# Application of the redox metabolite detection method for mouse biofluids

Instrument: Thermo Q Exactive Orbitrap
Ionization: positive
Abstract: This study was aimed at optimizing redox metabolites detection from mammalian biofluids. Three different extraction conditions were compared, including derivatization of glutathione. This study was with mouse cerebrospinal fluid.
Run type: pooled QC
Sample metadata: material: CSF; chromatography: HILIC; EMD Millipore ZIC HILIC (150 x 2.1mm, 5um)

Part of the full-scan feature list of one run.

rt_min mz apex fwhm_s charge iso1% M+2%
17.53 177.113 2.3e4 36 - - -
17.53 142.098 2.1e4 15 - - -
17.55 158.118 3.9e4 97 - - -
17.55 346.982 3.6e4 60 - - -
17.55 79.021 2.1e4 84 - - -
17.55 314.146 1.9e4 14 - - -
17.58 221.074 2.6e4 35 - - -
17.58 335.907 2.3e4 54 - - -
17.58 235.154 2.1e4 21 - - -
17.60 139.018 8.7e4 18 - - -
17.60 159.100 2.3e4 26 - - -
17.60 215.973 2.1e4 39 - - -
17.60 394.352 2.1e4 14 - - -
17.60 154.050 2.0e4 54 - - -
17.60 197.008 2.0e4 53 - - -
17.60 413.884 1.9e4 47 - - -
17.60 260.912 1.7e4 20 - - -
17.63 222.112 2.8e4 345 - - -
17.63 117.139 2.1e4 142 - - -
17.63 173.154 2.0e4 15 - - -
17.63 457.158 1.9e4 51 - - -
17.63 155.070 1.8e4 18 - - -
17.65 170.129 1.9e4 53 - - -
17.65 131.118 1.8e4 32 - - -
17.68 351.937 9.2e4 198 - - -
17.68 74.099 5.6e4 26 - - -
17.68 181.939 3.5e4 45 - - -
17.68 131.086 2.9e4 312 - - -
17.68 144.102 2.6e4 38 - - -
17.68 98.096 2.2e4 115 - - -
17.68 166.086 2.2e4 11 - - -
17.68 375.925 2.2e4 130 - - -
17.68 137.071 2.1e4 38 - - -
17.68 148.087 2.1e4 14 - - -
17.68 113.071 2.1e4 27 - - -
17.70 280.983 4.5e4 199 - - -
17.70 256.983 4.4e4 167 - - -
17.70 686.199 2.5e4 71 - - -
17.70 222.965 2.3e4 27 - - -
17.70 412.850 1.9e4 18 - - -
17.70 142.134 1.9e4 33 - - -
17.70 176.103 1.8e4 23 - - -
17.73 195.138 2.4e4 39 - - -
17.73 240.096 2.3e4 86 - - -
17.73 254.175 2.0e4 27 - - -
17.75 375.937 6.5e4 192 - - -
17.75 163.071 4.0e4 33 - - -
17.75 129.066 2.8e4 80 - - -
17.75 156.113 2.2e4 14 - - -
17.75 285.200 2.0e4 45 - - -
17.75 116.071 1.9e4 6 - - -
17.75 144.043 1.9e4 8 - - -
17.75 152.082 1.8e4 44 - - -
17.75 208.181 1.7e4 17 - - -
17.78 233.967 8.2e4 175 - - -
17.78 230.175 2.3e4 122 - - -
17.78 213.185 2.2e4 53 - - -
17.78 165.113 2.1e4 39 - - -
17.78 194.154 2.1e4 39 - - -
17.78 465.376 1.7e4 21 - - -
17.80 139.018 8.5e4 14 - - -
17.80 136.112 2.0e4 47 - - -
17.83 173.117 2.6e4 26 - - -
17.83 74.113 2.3e4 100 - - -
17.83 314.146 2.3e4 30 - - -
17.83 262.165 2.3e4 60 - - -
17.83 435.300 2.1e4 20 - - -
17.83 74.080 2.1e4 14 - - -
17.83 350.326 2.1e4 17 - - -
17.83 127.050 2.0e4 38 - - -
17.83 177.113 2.0e4 47 - - -
17.83 109.076 1.8e4 12 - - -
17.85 179.990 3.2e4 81 - - -
17.85 126.066 2.9e4 134 - - -
17.85 309.227 1.8e4 15 - - -
17.88 189.148 1.9e4 9 - - -
17.90 151.075 2.2e4 57 - - -
17.90 121.101 2.1e4 63 - - -
17.90 199.133 2.0e4 24 - - -
17.93 125.038 2.5e4 35 - - -
17.93 300.201 1.9e4 15 - - -
17.95 139.087 2.9e4 344 - - -
17.95 359.922 2.1e4 20 - - -
17.95 201.160 2.1e4 80 - - -
17.95 277.957 1.8e4 14 - - -
17.98 311.944 4.6e4 140 - - -
17.98 115.075 2.7e4 217 - - -
17.98 152.071 2.0e4 15 - - -
17.98 175.119 1.9e4 38 - - -
17.98 277.179 1.7e4 15 - - -
17.98 322.295 1.7e4 18 - - -
18.00 74.094 5.3e4 15 - - -
18.00 127.112 3.0e4 359 - - -
18.00 400.882 2.0e4 107 - - -
18.00 380.241 2.0e4 17 - - -
18.03 156.102 3.0e4 326 - - -
18.03 337.940 2.2e4 48 - - -
18.03 116.071 2.0e4 48 - - -
18.03 116.053 2.0e4 9 - - -
18.03 231.159 1.8e4 32 - - -
